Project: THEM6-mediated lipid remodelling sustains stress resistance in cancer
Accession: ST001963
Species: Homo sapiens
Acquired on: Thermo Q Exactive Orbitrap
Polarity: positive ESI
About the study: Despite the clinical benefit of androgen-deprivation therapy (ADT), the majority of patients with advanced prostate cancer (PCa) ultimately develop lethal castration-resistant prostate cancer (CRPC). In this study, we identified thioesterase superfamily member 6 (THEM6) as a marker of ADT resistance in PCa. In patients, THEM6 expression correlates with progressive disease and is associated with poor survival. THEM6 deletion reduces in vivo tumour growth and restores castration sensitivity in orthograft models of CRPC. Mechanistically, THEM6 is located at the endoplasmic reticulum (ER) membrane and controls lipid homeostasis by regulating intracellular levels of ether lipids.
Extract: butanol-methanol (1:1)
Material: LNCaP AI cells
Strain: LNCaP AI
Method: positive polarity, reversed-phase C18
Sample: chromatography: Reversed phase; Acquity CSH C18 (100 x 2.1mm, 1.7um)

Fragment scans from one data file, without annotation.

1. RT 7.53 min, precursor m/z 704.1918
Peak: 184.0734, Intensity: 1.00 / Peak: 185.0769, Intensity: 0.05

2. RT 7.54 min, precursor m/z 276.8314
Peak: 52.8453, Intensity: 0.74 / Peak: 54.3852, Intensity: 0.68 / Peak: 54.4974, Intensity: 0.67 / Peak: 63.4802, Intensity: 0.82 / Peak: 69.4888, Intensity: 0.73 / Peak: 98.7783, Intensity: 0.99 / Peak: 103.5241, Intensity: 0.86 / Peak: 104.1187, Intensity: 1.00 / Peak: 225.5913, Intensity: 1.00 / Peak: 256.1756, Intensity: 0.91

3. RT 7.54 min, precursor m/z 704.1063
Peak: 184.0734, Intensity: 1.00 / Peak: 185.0769, Intensity: 0.04

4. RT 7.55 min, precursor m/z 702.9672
Peak: 184.0733, Intensity: 1.00

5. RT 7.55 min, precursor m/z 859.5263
Peak: 283.0190, Intensity: 1.00 / Peak: 577.5196, Intensity: 0.18

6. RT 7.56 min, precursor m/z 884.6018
Peak: 160.0294, Intensity: 0.04 / Peak: 265.2888, Intensity: 0.05 / Peak: 348.3272, Intensity: 0.06 / Peak: 673.8516, Intensity: 0.05 / Peak: 816.7880, Intensity: 0.05 / Peak: 884.6099, Intensity: 1.00

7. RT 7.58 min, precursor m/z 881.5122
Peak: 116.1317, Intensity: 0.05 / Peak: 286.9905, Intensity: 1.00 / Peak: 322.8248, Intensity: 0.05 / Peak: 358.2474, Intensity: 0.06 / Peak: 427.8275, Intensity: 0.06 / Peak: 541.6426, Intensity: 0.06 / Peak: 604.5370, Intensity: 0.11 / Peak: 770.8072, Intensity: 0.05 / Peak: 794.4721, Intensity: 0.08 / Peak: 881.5107, Intensity: 0.52

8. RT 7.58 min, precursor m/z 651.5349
Peak: 55.0602, Intensity: 0.24 / Peak: 57.0703, Intensity: 0.24 / Peak: 59.0605, Intensity: 0.52 / Peak: 215.0550, Intensity: 0.28 / Peak: 219.2386, Intensity: 0.24 / Peak: 532.2576, Intensity: 0.26 / Peak: 651.5338, Intensity: 1.00

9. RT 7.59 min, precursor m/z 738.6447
Peak: 184.0734, Intensity: 1.00

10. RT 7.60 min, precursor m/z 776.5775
Peak: 184.0736, Intensity: 1.00

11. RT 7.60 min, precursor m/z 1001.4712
Peak: 286.9908, Intensity: 0.63 / Peak: 319.2690, Intensity: 0.11 / Peak: 350.1565, Intensity: 0.10 / Peak: 540.5143, Intensity: 0.10 / Peak: 881.5168, Intensity: 1.00

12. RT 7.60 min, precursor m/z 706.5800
Peak: 184.0732, Intensity: 1.00

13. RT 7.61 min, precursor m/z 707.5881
Peak: 184.0733, Intensity: 1.00 / Peak: 185.0768, Intensity: 0.15

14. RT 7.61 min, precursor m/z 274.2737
Peak: 61.9376, Intensity: 0.01 / Peak: 106.0865, Intensity: 0.01 / Peak: 129.0221, Intensity: 0.01 / Peak: 180.9657, Intensity: 0.01 / Peak: 206.7563, Intensity: 0.01 / Peak: 258.9364, Intensity: 0.01 / Peak: 274.2740, Intensity: 1.00

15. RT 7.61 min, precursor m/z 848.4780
Peak: 59.9357, Intensity: 0.10 / Peak: 105.0086, Intensity: 0.10 / Peak: 146.9813, Intensity: 0.17 / Peak: 466.5287, Intensity: 0.10 / Peak: 515.3192, Intensity: 0.13 / Peak: 545.4559, Intensity: 0.47 / Peak: 611.7247, Intensity: 0.11 / Peak: 669.4413, Intensity: 0.16 / Peak: 728.5185, Intensity: 1.00

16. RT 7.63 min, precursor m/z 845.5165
Peak: 82.9356, Intensity: 0.20 / Peak: 290.2365, Intensity: 0.24 / Peak: 414.3449, Intensity: 0.28 / Peak: 542.4830, Intensity: 0.38 / Peak: 666.4812, Intensity: 1.00 / Peak: 725.5543, Intensity: 0.81

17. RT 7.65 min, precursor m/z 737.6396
Peak: 184.0735, Intensity: 1.00

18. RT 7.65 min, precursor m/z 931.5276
Peak: 259.8186, Intensity: 0.08 / Peak: 286.9902, Intensity: 1.00 / Peak: 344.7897, Intensity: 0.09 / Peak: 349.4207, Intensity: 0.08 / Peak: 481.2532, Intensity: 0.09 / Peak: 553.9010, Intensity: 0.09 / Peak: 595.5112, Intensity: 0.09 / Peak: 740.6261, Intensity: 0.10 / Peak: 857.5748, Intensity: 0.09 / Peak: 931.5248, Intensity: 0.59

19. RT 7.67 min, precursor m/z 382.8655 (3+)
Peak: 142.9484, Intensity: 0.08 / Peak: 164.9301, Intensity: 0.64 / Peak: 244.8959, Intensity: 0.06 / Peak: 262.9077, Intensity: 0.15 / Peak: 266.8782, Intensity: 0.46 / Peak: 284.8891, Intensity: 1.00

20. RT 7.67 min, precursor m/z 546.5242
Peak: 61.9329, Intensity: 0.05 / Peak: 83.9682, Intensity: 0.05 / Peak: 308.2954, Intensity: 0.21 / Peak: 318.8535, Intensity: 0.06 / Peak: 492.6768, Intensity: 0.06 / Peak: 528.5150, Intensity: 1.00 / Peak: 546.5284, Intensity: 0.70

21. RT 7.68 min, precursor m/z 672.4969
Peak: 97.8712, Intensity: 0.07 / Peak: 134.8757, Intensity: 0.07 / Peak: 141.9848, Intensity: 0.07 / Peak: 170.9576, Intensity: 0.07 / Peak: 222.0845, Intensity: 0.09 / Peak: 308.1979, Intensity: 0.09 / Peak: 311.2565, Intensity: 0.11 / Peak: 365.3051, Intensity: 1.00 / Peak: 380.4287, Intensity: 0.07 / Peak: 567.1152, Intensity: 0.08

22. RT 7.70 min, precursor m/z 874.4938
Peak: 86.0964, Intensity: 0.18 / Peak: 146.9817, Intensity: 0.19 / Peak: 217.8406, Intensity: 0.09 / Peak: 296.1905, Intensity: 0.09 / Peak: 522.9014, Intensity: 0.09 / Peak: 536.0923, Intensity: 0.10 / Peak: 571.4698, Intensity: 0.49 / Peak: 695.4583, Intensity: 0.19 / Peak: 754.5345, Intensity: 1.00 / Peak: 810.9922, Intensity: 0.10

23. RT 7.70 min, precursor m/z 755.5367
Peak: 86.0964, Intensity: 0.23 / Peak: 146.9818, Intensity: 0.58 / Peak: 184.0735, Intensity: 1.00 / Peak: 550.4885, Intensity: 0.09 / Peak: 571.4680, Intensity: 0.08 / Peak: 572.4733, Intensity: 0.43 / Peak: 695.4570, Intensity: 0.05 / Peak: 696.4604, Intensity: 0.22 / Peak: 703.5438, Intensity: 0.04 / Peak: 755.5347, Intensity: 0.22

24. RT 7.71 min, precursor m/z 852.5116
Peak: 86.0966, Intensity: 0.18 / Peak: 102.9834, Intensity: 0.16 / Peak: 146.9822, Intensity: 0.77 / Peak: 571.4672, Intensity: 0.83 / Peak: 639.1716, Intensity: 0.17 / Peak: 695.4589, Intensity: 0.73 / Peak: 754.5271, Intensity: 1.00

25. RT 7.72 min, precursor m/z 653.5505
Peak: 57.0702, Intensity: 0.11 / Peak: 67.0543, Intensity: 0.11 / Peak: 71.0858, Intensity: 0.10 / Peak: 81.0700, Intensity: 0.09 / Peak: 85.1013, Intensity: 0.07 / Peak: 95.0854, Intensity: 0.12 / Peak: 109.1011, Intensity: 0.10 / Peak: 117.0698, Intensity: 0.08 / Peak: 131.0854, Intensity: 0.08 / Peak: 653.5516, Intensity: 1.00

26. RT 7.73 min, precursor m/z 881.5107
Peak: 87.9155, Intensity: 0.06 / Peak: 151.9305, Intensity: 0.07 / Peak: 172.8145, Intensity: 0.06 / Peak: 264.1414, Intensity: 0.07 / Peak: 286.9899, Intensity: 1.00 / Peak: 604.5286, Intensity: 0.22 / Peak: 632.7111, Intensity: 0.08 / Peak: 881.5121, Intensity: 0.71

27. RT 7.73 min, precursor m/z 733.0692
Peak: 184.0733, Intensity: 1.00 / Peak: 185.0768, Intensity: 0.04

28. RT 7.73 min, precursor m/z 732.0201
Peak: 184.0733, Intensity: 1.00

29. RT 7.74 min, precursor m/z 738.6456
Peak: 184.0734, Intensity: 1.00

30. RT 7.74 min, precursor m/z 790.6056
Peak: 184.0734, Intensity: 1.00 / Peak: 732.5515, Intensity: 0.11
